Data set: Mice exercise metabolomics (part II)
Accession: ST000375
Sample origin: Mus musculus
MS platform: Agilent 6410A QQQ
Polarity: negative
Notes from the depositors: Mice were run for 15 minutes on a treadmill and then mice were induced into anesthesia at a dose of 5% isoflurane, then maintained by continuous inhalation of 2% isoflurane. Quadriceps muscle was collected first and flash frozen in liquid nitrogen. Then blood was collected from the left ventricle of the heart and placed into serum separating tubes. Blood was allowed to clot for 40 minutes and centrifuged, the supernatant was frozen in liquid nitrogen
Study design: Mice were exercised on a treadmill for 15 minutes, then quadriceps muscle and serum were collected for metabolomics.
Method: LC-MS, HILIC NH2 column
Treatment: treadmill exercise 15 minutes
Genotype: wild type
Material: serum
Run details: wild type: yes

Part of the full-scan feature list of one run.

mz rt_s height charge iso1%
227.201 12 9.8e2 - -
280.991 17 8.2e2 - -
263.059 19 1.6e3 - -
287.913 21 9.0e2 - -
744.950 21 8.1e2 - -
325.021 22 1.4e3 - -
330.085 22 8.1e2 - -
211.069 24 8.2e2 - -
280.987 26 9.5e2 - -
250.984 27 8.2e2 - -
225.084 28 8.2e2 - -
129.094 29 1.1e3 - -
199.806 31 1.2e3 - -
284.270 31 8.4e2 - -
232.998 32 8.8e2 - -
330.976 33 8.5e2 - -
177.042 35 1.1e3 - -
211.063 39 8.1e2 - -
263.056 44 1.9e3 - -
241.218 44 1.0e3 - -
174.955 44 8.6e2 - -
134.894 45 1.9e3 - -
271.087 47 1.2e3 - -
417.075 49 1.7e3 - -
233.001 51 8.9e2 - -
280.983 51 8.8e2 - -
208.073 52 2.3e3 - -
256.239 52 1.8e3 - -
329.095 52 9.4e2 - -
129.093 53 9.3e2 - -
330.082 54 9.5e2 - -
336.902 54 8.2e2 - -
209.938 55 1.1e3 - -
316.065 58 8.7e2 - -
157.124 59 2.9e3 - -
234.926 59 1.1e3 - -
232.997 59 8.8e2 - -
326.030 60 9.7e2 - -
312.908 61 1.2e3 - -
287.914 61 9.6e2 - -
325.022 65 1.8e3 - -
288.072 66 8.5e2 - -
329.095 67 9.0e2 - -
276.053 67 8.0e2 - -
211.064 70 8.1e2 - -
250.045 71 9.8e2 - -
162.842 71 8.3e2 - -
129.096 72 8.1e2 - -
288.911 73 2.0e3 1 19
280.987 73 9.1e2 - -
136.938 74 9.1e2 - -
314.910 74 8.8e2 - -
197.812 79 2.3e3 - -
288.913 79 1.8e3 - -
330.977 80 8.5e2 - -
345.092 81 1.3e3 - -
316.062 83 1.0e3 - -
121.029 83 8.2e2 - -
339.033 84 1.4e3 - -
230.988 84 1.1e3 - -
180.993 84 1.1e3 - -
233.924 84 8.9e2 - -
330.085 84 8.2e2 - -
209.069 85 1.0e3 - -
332.916 86 8.2e2 - -
326.027 87 9.8e2 - -
644.961 88 8.1e2 - -
248.045 89 2.5e3 - -
176.046 90 2.4e3 - -
271.084 90 1.1e3 - -
177.044 90 1.1e3 - -
747.488 91 1.4e3 - -
494.971 91 8.2e2 - -
705.519 92 1.8e3 - -
656.530 92 1.8e3 - -
749.496 92 1.5e3 - -
141.017 92 1.4e3 - -
394.976 92 9.5e2 - -
386.823 93 8.8e2 - -
330.979 93 8.6e2 - -
279.234 94 3.0e3 - -
657.522 94 1.9e3 - -
253.220 94 1.7e3 - -
711.534 94 9.3e2 - -
723.518 95 2.8e3 1 62
706.634 95 2.7e3 - -
309.224 95 2.5e3 1 30
327.233 95 2.0e3 1 29
697.510 95 1.9e3 - -
235.183 95 1.8e3 - -
227.204 95 1.6e3 - -
562.520 95 1.5e3 1 57
115.078 95 1.5e3 - -
614.528 95 1.5e3 - -
747.508 95 1.3e3 - -
536.507 95 1.3e3 - -
121.033 95 1.2e3 - -
605.486 95 1.2e3 - -
388.820 95 9.7e2 - -
663.513 95 9.4e2 - -
271.090 95 9.3e2 - -
637.516 95 9.0e2 - -
411.246 95 8.9e2 - -
352.858 95 8.4e2 - -
773.540 95 8.3e2 - -
713.539 95 8.2e2 - -
596.526 96 3.5e3 1 46
585.345 96 1.9e3 - -
707.628 96 1.5e3 - -
650.512 96 1.4e3 - -
223.030 96 1.3e3 - -
239.063 96 1.2e3 - -
165.043 96 1.2e3 - -
771.526 96 1.2e3 1 71
665.529 96 8.7e2 - -
241.217 96 8.3e2 - -
280.985 96 8.2e2 - -
638.568 96 8.0e2 - -
437.283 97 3.3e3 - -
208.073 97 2.1e3 - -
463.306 97 1.6e3 - -
129.094 97 1.1e3 - -
225.083 97 9.3e2 - -
334.316 97 8.9e2 - -
390.817 97 8.5e2 - -
415.307 98 3.9e3 1 27
350.309 98 2.8e3 1 32
426.359 98 2.6e3 1 35
410.329 98 2.2e3 - -
413.288 98 2.2e3 - -
199.172 98 9.9e2 - -
412.344 99 3.9e3 1 36
352.322 99 1.7e3 - -
428.341 99 1.0e3 - -
898.494 100 2.2e3 1 52
393.278 100 2.0e3 - -
365.249 100 2.0e3 - -
388.297 100 1.6e3 - -
473.219 101 3.5e3 - -
828.559 101 2.3e3 1 44
900.507 101 2.2e3 1 53
745.486 101 1.7e3 - -
855.580 101 1.7e3 - -
830.582 101 1.7e3 1 44
886.556 101 1.7e3 - -
449.176 101 1.4e3 - -
721.479 101 1.2e3 1 65
751.459 101 1.1e3 - -
404.294 101 9.4e2 - -
421.145 102 3.3e3 1 28
824.551 102 2.3e3 1 64
827.552 102 2.3e3 - -
744.554 102 1.8e3 - -
719.470 102 1.5e3 1 51
770.541 102 1.4e3 - -
823.568 102 1.4e3 - -
877.571 102 1.3e3 - -
813.534 102 1.3e3 - -
834.554 102 1.1e3 - -
758.569 102 8.7e2 - -
580.346 104 2.2e3 - -
628.333 105 3.8e3 1 33
582.372 105 3.3e3 1 26
532.302 105 2.9e3 1 36
584.360 105 1.8e3 - -
578.327 105 1.8e3 1 48
552.317 105 1.4e3 - -
409.234 105 1.2e3 - -
661.373 105 1.1e3 - -
388.134 105 1.1e3 - -
528.293 105 1.0e3 - -
581.357 105 1.0e3 - -
560.330 105 1.0e3 - -
559.324 105 9.5e2 - -
663.359 105 9.2e2 - -
474.235 105 8.6e2 - -
480.312 106 1.6e3 - -
329.098 106 9.7e2 - -
502.258 106 8.2e2 - -
233.005 107 1.1e3 - -
486.256 107 1.1e3 - -
331.109 107 1.1e3 - -
134.899 108 1.9e3 - -
489.282 108 1.2e3 - -
501.270 108 8.9e2 - -
274.055 109 1.5e3 - -
199.809 109 1.2e3 - -
529.288 109 1.1e3 - -
275.109 109 8.6e2 - -
528.297 109 8.3e2 - -
141.019 110 3.2e3 - -
487.284 110 1.7e3 - -
503.275 110 1.2e3 - -
470.258 110 1.0e3 - -
116.968 110 8.1e2 - -
635.357 110 8.0e2 - -
195.812 111 2.1e3 - -
433.294 111 1.4e3 - -
579.336 111 9.3e2 - -
515.282 111 8.9e2 - -
388.298 112 1.4e3 - -
365.244 112 1.2e3 - -
449.285 112 1.1e3 - -
577.343 112 9.8e2 - -
794.948 112 9.5e2 - -
924.527 112 8.0e2 - -
586.346 112 8.0e2 - -
242.178 113 3.4e3 - -
774.540 113 2.5e3 - -
410.327 113 2.3e3 - -
352.324 113 2.1e3 - -
786.514 113 1.6e3 - -
740.503 113 1.4e3 - -
428.339 113 1.2e3 - -
902.525 113 9.1e2 1 52
374.301 114 2.3e3 - -
737.538 114 1.2e3 - -
287.163 114 9.9e2 - -
722.495 115 1.1e3 - -
876.576 116 2.4e3 - -
800.552 116 1.2e3 - -
388.294 116 1.0e3 - -
423.144 116 8.9e2 - -
761.579 117 3.7e3 - -
854.578 117 2.9e3 1 62
776.556 117 2.4e3 - -
671.480 117 2.0e3 - -
745.501 117 2.0e3 - -
586.496 117 1.6e3 - -
719.469 117 1.5e3 1 49
825.562 117 1.4e3 - -
614.524 117 1.4e3 1 53
612.543 117 1.0e3 - -
787.568 117 9.0e2 - -
656.562 118 3.8e3 - -
873.693 118 3.7e3 - -
832.591 118 3.6e3 1 43
778.558 118 3.1e3 - -
242.176 118 3.0e3 - -
830.584 118 2.6e3 - -
426.355 118 2.4e3 1 30
780.551 118 2.4e3 - -
771.530 118 2.2e3 1 77
742.538 118 2.0e3 1 57
329.246 118 1.5e3 - -
721.483 118 1.4e3 - -
718.539 118 1.1e3 - -
689.535 118 8.7e2 - -
632.492 118 8.4e2 - -
277.121 118 8.3e2 - -
435.288 119 3.8e3 - -
327.235 119 3.4e3 1 35
562.520 119 3.3e3 1 46
723.517 119 3.3e3 1 55
802.563 119 3.2e3 1 53
649.505 119 3.2e3 1 45
536.506 119 2.7e3 1 38
437.281 119 2.6e3 1 40
705.573 119 2.6e3 - -
770.566 119 2.1e3 - -
758.569 119 2.1e3 1 46
670.585 119 1.9e3 - -
614.529 119 1.7e3 1 48
671.484 119 1.7e3 1 60
877.586 119 1.4e3 - -
665.534 119 1.4e3 - -
644.502 119 1.4e3 - -
285.224 119 1.4e3 - -
658.566 119 1.3e3 - -
750.514 119 1.3e3 - -
715.571 119 1.1e3 - -
732.533 119 1.0e3 - -
667.551 119 1.0e3 - -
618.520 119 1.0e3 - -
906.599 119 8.7e2 - -
641.530 119 8.5e2 - -
596.527 120 3.9e3 1 50
812.537 120 3.6e3 1 45
327.232 120 3.4e3 1 35
856.574 120 3.4e3 1 56
704.581 120 3.4e3 - -
623.538 120 3.1e3 - -
350.308 120 3.0e3 - -
253.217 120 2.9e3 - -
808.646 120 2.5e3 1 63
648.627 120 2.5e3 1 55
771.536 120 2.3e3 - -
413.289 120 2.3e3 - -
639.529 120 2.1e3 - -
657.547 120 1.9e3 - -
308.296 120 1.7e3 - -
529.463 120 1.6e3 - -
775.560 120 1.4e3 - -
413.341 120 1.4e3 - -
711.540 120 1.2e3 - -
303.231 120 1.2e3 - -
810.536 120 1.2e3 - -
416.300 120 1.2e3 - -
692.617 120 1.1e3 - -
672.584 120 1.1e3 - -
908.606 120 1.1e3 1 51
642.555 120 9.2e2 - -
588.490 120 9.2e2 - -
365.358 120 9.0e2 - -
578.550 120 8.4e2 - -
668.573 120 8.1e2 - -
256.235 121 3.9e3 - -
798.643 121 3.9e3 1 59
412.343 121 3.5e3 - -
334.311 121 2.9e3 - -
352.321 121 2.8e3 - -
810.678 121 2.8e3 1 54
751.460 121 2.8e3 - -
227.201 121 2.4e3 - -
673.492 121 2.4e3 1 38
697.498 121 2.3e3 1 62
694.635 121 2.1e3 1 59
744.555 121 2.1e3 - -
638.572 121 1.6e3 - -
644.593 121 1.5e3 1 50
777.551 121 1.4e3 - -
265.109 121 1.3e3 - -
756.557 121 1.2e3 1 47
781.550 121 1.2e3 - -
663.518 121 1.1e3 - -
368.316 121 1.1e3 - -
585.346 121 1.1e3 - -
713.546 121 9.2e2 - -
880.022 121 8.6e2 - -
550.520 121 8.4e2 - -
834.572 122 3.0e3 - -
364.358 122 2.1e3 - -
620.594 122 1.4e3 1 50
637.513 122 1.3e3 - -
860.603 122 1.3e3 - -
692.626 122 1.2e3 - -
634.612 122 1.2e3 - -
753.469 122 1.2e3 - -
449.177 122 1.2e3 - -
263.118 122 9.9e2 - -
447.273 122 9.8e2 - -
415.304 123 3.8e3 - -
628.337 123 1.8e3 - -
390.295 123 1.7e3 - -
671.581 123 9.5e2 - -
205.159 123 8.4e2 - -
433.289 124 8.9e2 - -
287.162 125 9.9e2 - -
199.805 126 1.0e3 - -
578.319 126 8.6e2 - -
92.928 128 8.7e2 - -
195.811 129 1.8e3 - -
223.029 129 1.7e3 - -
176.045 129 1.4e3 - -
871.587 129 1.1e3 - -
249.038 129 8.2e2 - -
123.013 131 1.2e3 - -
229.050 131 1.0e3 - -
208.075 132 8.3e2 - -
199.169 133 1.1e3 - -
855.983 134 8.4e2 - -
313.085 135 1.5e3 - -
327.228 135 9.8e2 - -
352.856 135 8.9e2 - -
241.216 135 8.4e2 - -
165.041 136 1.6e3 - -
652.523 136 9.2e2 - -
681.565 137 8.3e2 - -
629.497 138 1.1e3 - -
297.050 138 9.2e2 - -
143.108 139 2.4e3 - -
239.061 139 2.1e3 - -
845.568 139 1.7e3 - -
765.567 139 1.1e3 - -
449.172 140 1.1e3 - -
205.110 140 9.6e2 - -
386.818 140 9.2e2 - -
163.064 140 8.3e2 - -
655.518 140 8.3e2 - -
421.143 141 3.1e3 1 32
814.521 141 1.1e3 - -
277.059 142 1.4e3 - -
437.262 144 8.9e2 - -
393.275 144 8.9e2 - -
129.092 145 1.6e3 - -
211.132 145 1.5e3 - -
423.141 145 1.1e3 - -
249.036 145 1.1e3 - -
143.107 146 3.1e3 1 15
247.042 146 2.3e3 - -
705.993 146 9.9e2 - -
968.000 146 8.7e2 - -
354.855 146 8.0e2 - -
982.995 147 2.9e3 - -
115.076 147 2.7e3 - -
482.328 147 2.3e3 - -
134.895 147 1.1e3 - -
727.993 147 1.1e3 - -
388.819 147 1.1e3 - -
231.048 147 1.0e3 - -
